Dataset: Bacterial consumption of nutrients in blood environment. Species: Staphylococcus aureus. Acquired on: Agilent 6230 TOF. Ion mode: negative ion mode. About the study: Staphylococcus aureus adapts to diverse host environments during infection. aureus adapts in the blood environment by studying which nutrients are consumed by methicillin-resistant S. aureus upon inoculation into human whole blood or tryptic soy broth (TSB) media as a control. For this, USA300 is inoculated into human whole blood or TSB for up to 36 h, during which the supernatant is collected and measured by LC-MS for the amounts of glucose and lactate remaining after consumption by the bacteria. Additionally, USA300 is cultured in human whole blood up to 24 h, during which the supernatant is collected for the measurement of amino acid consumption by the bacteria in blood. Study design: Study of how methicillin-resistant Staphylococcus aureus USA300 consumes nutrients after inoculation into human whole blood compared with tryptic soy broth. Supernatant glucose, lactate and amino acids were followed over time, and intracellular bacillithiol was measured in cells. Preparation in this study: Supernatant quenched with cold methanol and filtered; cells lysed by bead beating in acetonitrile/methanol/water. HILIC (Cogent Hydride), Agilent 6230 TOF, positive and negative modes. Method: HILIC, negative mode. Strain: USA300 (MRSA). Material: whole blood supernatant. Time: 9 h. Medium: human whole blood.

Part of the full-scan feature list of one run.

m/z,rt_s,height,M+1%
740.845,424,4.6e4,-
604.870,428,5.6e4,-
536.882,433,5.6e4,-
756.818,444,3.5e4,-
400.907,446,5.3e4,-
468.895,448,5.1e4,-
620.844,458,4.2e4,-
688.831,462,3.9e4,-
552.856,494,3.8e4,-
332.920,502,5.8e4,-
484.869,506,3.9e4,-
745.482,513,3.5e4,-
700.480,516,3.7e4,-
949.670,519,6.3e4,64
699.476,520,6.6e4,-
1017.658,520,3.6e4,64
416.882,536,3.6e4,-
348.894,549,4.3e4,-
949.669,551,5.0e4,66
128.958,556,2.9e5,-
432.856,556,3.4e4,-
212.921,558,4.6e4,-
301.000,561,4.7e4,-
364.868,563,4.0e4,-
280.907,565,5.3e4,-
212.919,578,3.4e4,-
196.945,580,1.3e5,-
233.097,582,4.8e4,18
459.325,596,1.4e5,-
218.935,600,4.3e4,-
460.329,605,5.3e4,-
330.077,614,7.2e4,13
239.016,614,3.4e4,12
574.322,615,4.1e4,29
573.318,619,1.1e5,-
321.081,619,3.6e4,21
100.967,620,5.5e4,-
813.469,623,3.5e4,57
144.976,626,2.9e5,-
98.971,630,8.6e4,-
233.097,635,7.1e4,17
347.096,636,3.9e5,17
279.108,636,1.3e5,17
296.099,636,3.5e4,-
378.102,636,3.3e4,-
337.076,639,4.8e4,18
264.933,652,1.1e5,-
364.086,652,5.9e4,-
378.102,660,4.3e4,-
126.986,662,6.9e4,-
216.933,663,7.9e4,11
218.937,663,6.1e4,-
262.089,664,3.9e4,15
330.077,665,1.2e5,13
400.908,669,3.4e4,-
342.163,671,8.8e4,19
134.864,674,4.4e4,-
180.972,677,6.4e5,4
132.867,678,4.1e4,-
86.986,679,3.4e4,-
136.987,684,3.5e4,-
718.303,685,6.7e4,34
154.061,688,2.1e5,-
290.036,688,1.2e5,13
222.048,688,1.2e5,-
342.163,690,7.3e4,20
316.946,695,4.6e4,-
129.975,696,1.7e5,-
718.303,697,5.3e4,40
267.056,697,4.6e4,-
222.048,700,9.1e4,-
290.036,701,1.1e5,14
239.040,701,3.7e4,-
154.061,702,2.1e5,-
268.054,702,7.1e4,12
307.150,704,4.6e4,17
186.972,704,4.0e4,-
248.960,705,1.0e6,6
233.028,705,7.0e5,-
119.035,705,4.7e5,7
281.072,705,3.5e5,10
213.084,705,8.1e4,9
204.966,705,6.7e4,-
313.183,705,4.4e4,-
212.964,706,1.5e5,-
230.074,706,7.5e4,11
202.968,707,4.8e4,-
215.020,707,3.6e4,-
254.960,709,9.4e4,16
270.955,709,8.8e4,13
234.031,709,7.5e4,-
102.956,709,7.2e4,-
140.985,710,1.4e5,9
135.970,710,3.3e4,-
80.975,711,3.7e5,-
82.972,711,1.2e5,-
216.934,711,4.2e4,12
325.183,711,3.4e4,25
311.167,712,4.1e4,21
142.981,713,3.8e5,7
208.972,713,8.3e4,-
182.030,713,4.2e4,-
210.968,714,5.6e5,8
134.865,714,6.3e4,-
132.867,714,5.9e4,-
132.952,714,4.4e4,-
61.989,716,5.7e5,1
159.975,716,4.0e4,-
197.962,717,4.0e5,3
146.967,717,1.2e5,-
170.943,718,7.3e4,-
119.946,718,3.5e4,-
982.989,719,1.3e5,22
160.841,722,8.0e4,6
180.861,728,1.8e5,9
178.863,728,1.6e5,-
174.827,728,1.2e5,6
136.870,728,7.9e4,-
134.872,728,6.7e4,-
138.868,728,4.9e4,-
184.856,728,4.8e4,-
170.832,730,3.3e5,6
168.835,730,2.1e5,-
288.935,731,9.4e4,-
418.892,731,4.4e4,-
372.900,741,4.1e4,-
304.912,744,1.5e5,8
434.870,744,6.2e4,12
174.955,747,4.2e5,-
206.967,754,5.9e4,-
178.973,754,5.0e4,-
180.972,761,4.5e5,4
232.950,761,5.6e4,10
154.973,764,3.7e5,3
152.977,765,7.8e4,-
256.947,765,6.6e4,-
230.955,767,3.0e5,9
214.960,767,2.5e5,8
128.973,767,6.5e4,-
240.955,767,5.0e4,11
264.942,768,2.1e5,15
188.960,768,1.2e5,-
290.941,768,5.6e4,16
280.937,770,9.9e4,13
254.940,773,3.6e4,-
162.838,778,6.4e4,6
238.943,778,6.3e4,-
160.841,779,7.3e4,-
240.949,780,4.0e4,-
222.951,781,5.7e4,-
274.947,781,4.8e4,15
298.936,784,5.2e4,-
182.030,895,3.9e4,-
96.961,970,1.4e5,-
155.006,990,3.4e4,-
155.004,1018,3.3e4,-
155.005,1073,3.4e4,-
155.006,1382,3.3e4,-
